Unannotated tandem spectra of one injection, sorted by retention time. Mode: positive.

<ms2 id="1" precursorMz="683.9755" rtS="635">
<mzs>133.086 134.088 144.077 166.090 177.112 188.102 210.115 221.139 232.126 333.187 377.213 419.225 421.240 457.319 465.266 483.359 485.350 507.274 613.341 657.366</mzs>
<intensities>920 149 834 795 999 510 317 258 215 333 536 170 421 127 140 127 167 128 162 194</intensities>
</ms2>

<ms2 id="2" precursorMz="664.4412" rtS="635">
<mzs>133.086 144.077 166.090 177.112 188.103 210.116 221.139 333.188 377.214 421.240 664.439</mzs>
<intensities>19 20 13 22 8 5 6 6 13 10 999</intensities>
</ms2>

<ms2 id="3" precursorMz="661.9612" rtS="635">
<mzs>117.091 133.087 144.077 155.098 166.090 177.112 178.117 188.102 210.115 221.137 232.129 265.162 289.163 333.188 375.198 377.214 421.240 463.250 499.363 529.375 657.367 658.374</mzs>
<intensities>109 999 768 117 564 938 165 376 164 197 171 107 113 281 176 449 278 108 107 135 186 129</intensities>
</ms2>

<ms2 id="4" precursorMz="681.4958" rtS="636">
<mzs>117.091 124.080 133.086 134.091 144.076 146.091 166.089 168.107 177.112 188.102 210.118 221.138 232.130 265.162 287.142 333.188 375.199 377.216 391.190 421.240 485.342 657.368</mzs>
<intensities>105 102 999 108 718 103 445 100 962 356 171 317 145 101 106 270 96 245 99 234 97 125</intensities>
</ms2>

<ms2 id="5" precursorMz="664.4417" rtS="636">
<mzs>133.087 144.076 166.090 177.113 188.102 221.138 333.189 377.215 421.241 657.368 664.440</mzs>
<intensities>21 18 17 14 7 6 10 13 7 8 999</intensities>
</ms2>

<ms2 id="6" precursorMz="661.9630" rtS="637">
<mzs>124.081 133.086 144.076 166.090 177.112 188.101 210.115 221.138 232.127 289.159 333.187 377.215 419.224 421.240 455.335 471.331 529.365 613.341 657.368</mzs>
<intensities>140 999 805 644 840 371 187 351 120 173 285 436 131 337 182 112 194 180 226</intensities>
</ms2>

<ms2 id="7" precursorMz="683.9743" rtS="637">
<mzs>117.090 133.086 144.076 166.091 175.102 177.112 188.106 210.118 221.138 232.127 287.153 333.186 336.265 336.757 377.211 421.237 441.319 463.254 639.349 642.423 642.931 643.406</mzs>
<intensities>120 999 371 378 155 402 321 123 300 154 135 240 126 163 367 275 146 149 197 408 309 139</intensities>
</ms2>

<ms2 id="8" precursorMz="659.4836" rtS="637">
<mzs>102.068 124.081 133.086 144.076 166.090 177.113 188.102 210.116 221.139 232.129 309.189 333.189 377.214 378.218 419.229 421.240 441.316 457.315 471.327 613.338 657.362 659.476</mzs>
<intensities>94 103 999 618 423 560 258 90 210 87 91 166 260 98 106 187 94 87 103 103 146 90</intensities>
</ms2>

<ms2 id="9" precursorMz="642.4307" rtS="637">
<mzs>133.086 144.077 166.089 177.112 188.101 210.117 221.138 377.211 421.239 642.426</mzs>
<intensities>18 18 14 20 8 5 7 10 8 999</intensities>
</ms2>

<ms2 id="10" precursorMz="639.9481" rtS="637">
<mzs>124.081 133.086 134.090 144.077 166.090 177.112 188.102 210.115 221.138 232.128 289.161 333.187 334.190 377.214 378.221 419.226 421.239 441.318 463.252 613.337 614.344</mzs>
<intensities>108 786 104 999 672 764 339 183 313 96 143 291 102 370 124 135 325 99 92 173 98</intensities>
</ms2>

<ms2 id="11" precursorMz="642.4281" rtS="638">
<mzs>133.086 144.076 166.089 177.112 188.103 210.114 221.139 333.187 377.214 421.238 642.427</mzs>
<intensities>19 18 15 16 7 7 5 10 10 10 999</intensities>
</ms2>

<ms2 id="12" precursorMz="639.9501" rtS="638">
<mzs>122.064 133.087 134.089 144.077 166.089 177.113 188.103 210.116 221.137 232.127 289.163 331.172 333.188 377.213 419.226 421.241 463.251 471.333 569.316 613.339</mzs>
<intensities>112 879 108 638 522 999 538 142 336 157 156 105 327 434 158 317 131 111 118 247</intensities>
</ms2>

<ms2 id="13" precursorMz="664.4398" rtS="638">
<mzs>122.064 124.079 133.085 144.076 166.089 177.112 188.103 210.116 221.139 232.133 265.166 289.163 333.188 377.217 378.223 421.244 455.343 485.339 613.337 658.379 664.438</mzs>
<intensities>5 5 21 33 12 20 13 16 10 6 5 5 11 11 5 9 6 5 6 6 999</intensities>
</ms2>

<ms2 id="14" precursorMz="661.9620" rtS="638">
<mzs>133.087 144.076 166.090 177.113 188.102 210.114 221.136 265.160 333.186 377.213 419.226 421.245 443.292 455.332 457.317 458.319 465.268 471.322 613.340 620.402 657.365 659.474</mzs>
<intensities>775 999 632 904 528 290 382 295 232 736 196 251 153 163 181 161 158 160 213 153 142 259</intensities>
</ms2>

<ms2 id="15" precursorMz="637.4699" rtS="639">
<mzs>133.086 144.076 146.093 155.097 166.090 177.112 188.102 199.092 210.115 221.138 265.163 289.159 333.189 375.199 377.213 419.224 421.244 427.303 485.347 513.371 551.307 613.341</mzs>
<intensities>999 682 103 198 528 931 259 124 150 255 119 95 259 136 292 108 269 100 87 86 120 131</intensities>
</ms2>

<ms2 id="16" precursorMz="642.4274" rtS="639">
<mzs>133.086 144.077 166.090 177.112 188.104 221.137 333.186 377.217 421.241 613.337 642.426</mzs>
<intensities>25 18 13 21 7 6 9 12 6 6 999</intensities>
</ms2>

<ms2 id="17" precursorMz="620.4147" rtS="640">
<mzs>133.086 144.076 166.089 177.112 188.102 221.137 333.187 377.214 421.239 613.340 614.343 620.412</mzs>
<intensities>14 26 16 18 13 7 9 11 5 7 6 999</intensities>
</ms2>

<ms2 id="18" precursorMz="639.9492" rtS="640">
<mzs>133.086 144.076 166.089 177.112 188.103 199.124 210.115 221.136 232.127 254.140 265.164 289.163 333.190 377.212 421.238 465.264 471.336 529.361 569.318 613.344</mzs>
<intensities>999 582 671 702 391 95 125 372 107 117 126 98 155 368 256 138 90 123 94 183</intensities>
</ms2>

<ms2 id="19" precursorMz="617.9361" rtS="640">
<mzs>133.086 144.076 166.090 177.112 178.115 188.102 210.115 221.138 232.126 265.164 289.161 333.187 375.196 377.214 421.241 455.336 529.368 543.387 569.312 613.341 615.442</mzs>
<intensities>999 796 641 885 148 351 171 260 135 127 122 303 137 369 390 109 145 113 158 224 127</intensities>
</ms2>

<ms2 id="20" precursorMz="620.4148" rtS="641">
<mzs>133.087 144.077 166.090 177.112 188.102 221.138 333.186 377.213 421.237 613.339 620.412</mzs>
<intensities>18 17 12 20 7 9 8 10 8 8 999</intensities>
</ms2>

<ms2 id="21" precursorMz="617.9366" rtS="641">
<mzs>102.068 133.086 144.076 166.089 177.111 178.118 188.102 210.113 221.137 232.128 289.161 333.186 377.214 419.222 421.240 457.314 463.251 499.356 569.313 613.336</mzs>
<intensities>122 999 829 642 713 140 324 175 287 163 122 357 577 114 375 113 138 113 199 314</intensities>
</ms2>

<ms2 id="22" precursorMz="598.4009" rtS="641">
<mzs>133.086 144.076 166.090 177.111 188.101 210.116 221.137 289.162 333.188 377.212 419.226 421.239 463.244 569.310 598.398</mzs>
<intensities>24 29 15 24 7 5 7 5 14 17 5 10 5 9 999</intensities>
</ms2>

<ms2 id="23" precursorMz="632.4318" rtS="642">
<mzs>133.088 157.122 158.120 177.116 205.072 206.136 215.162 295.187 371.240 429.281 598.397 598.897 599.399 599.899 611.410 611.912 612.410 632.428</mzs>
<intensities>9 41 15 13 9 11 11 9 11 12 210 132 65 19 25 13 10 999</intensities>
</ms2>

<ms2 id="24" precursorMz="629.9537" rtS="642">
<mzs>133.088 157.121 177.112 215.160 273.208 353.233 371.245 429.279 545.363 598.396 598.894 599.401 599.898 611.410 611.906 621.406 628.402</mzs>
<intensities>50 207 54 78 47 77 47 95 42 999 525 365 85 83 92 47 55</intensities>
</ms2>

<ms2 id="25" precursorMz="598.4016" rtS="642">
<mzs>133.086 144.077 166.089 177.111 221.137 333.189 377.213 419.224 421.240 569.314 598.399</mzs>
<intensities>23 18 7 22 6 11 14 5 11 7 999</intensities>
</ms2>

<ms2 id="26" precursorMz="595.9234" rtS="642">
<mzs>133.086 144.076 166.089 177.112 188.103 210.116 221.137 265.163 333.187 375.200 377.213 378.216 413.286 421.241 422.243 463.251 465.259 471.334 499.355 525.291 569.319</mzs>
<intensities>999 725 464 668 309 211 226 93 357 116 415 185 115 223 119 97 100 94 131 110 238</intensities>
</ms2>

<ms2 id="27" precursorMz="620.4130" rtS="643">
<mzs>115.076 133.087 144.076 157.122 166.090 177.113 188.101 210.113 215.164 221.138 333.189 375.202 377.215 419.229 421.238 429.287 469.348 487.319 576.380 576.884 613.345 620.410</mzs>
<intensities>9 38 22 33 14 38 15 9 12 9 15 11 9 14 17 10 8 10 10 10 16 999</intensities>
</ms2>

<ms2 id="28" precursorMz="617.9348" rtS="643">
<mzs>117.091 133.086 144.077 157.124 166.089 177.112 188.102 221.139 287.147 289.164 305.150 333.189 377.213 419.222 421.243 429.280 455.331 457.314 525.288 576.388 613.341 615.453</mzs>
<intensities>192 797 560 500 719 999 545 517 175 196 181 451 387 207 272 197 234 178 220 239 245 175</intensities>
</ms2>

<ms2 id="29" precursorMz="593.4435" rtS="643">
<mzs>102.068 124.079 131.071 133.086 144.077 155.099 166.089 177.111 178.114 188.102 210.115 221.137 265.165 333.187 377.213 378.216 421.242 427.304 463.255 485.344 499.351 569.314</mzs>
<intensities>95 140 94 889 465 93 512 999 152 279 145 261 127 239 400 125 250 106 139 90 91 297</intensities>
</ms2>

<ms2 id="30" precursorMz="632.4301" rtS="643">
<mzs>157.121 429.277 598.397 598.895 599.393 599.904 611.399 615.371 632.428</mzs>
<intensities>39 14 236 182 91 37 15 18 999</intensities>
</ms2>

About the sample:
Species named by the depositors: Homo sapiens
Instrument: maXis
Material: child mattress dust
Health: no asthma
Study: Mattress Dust
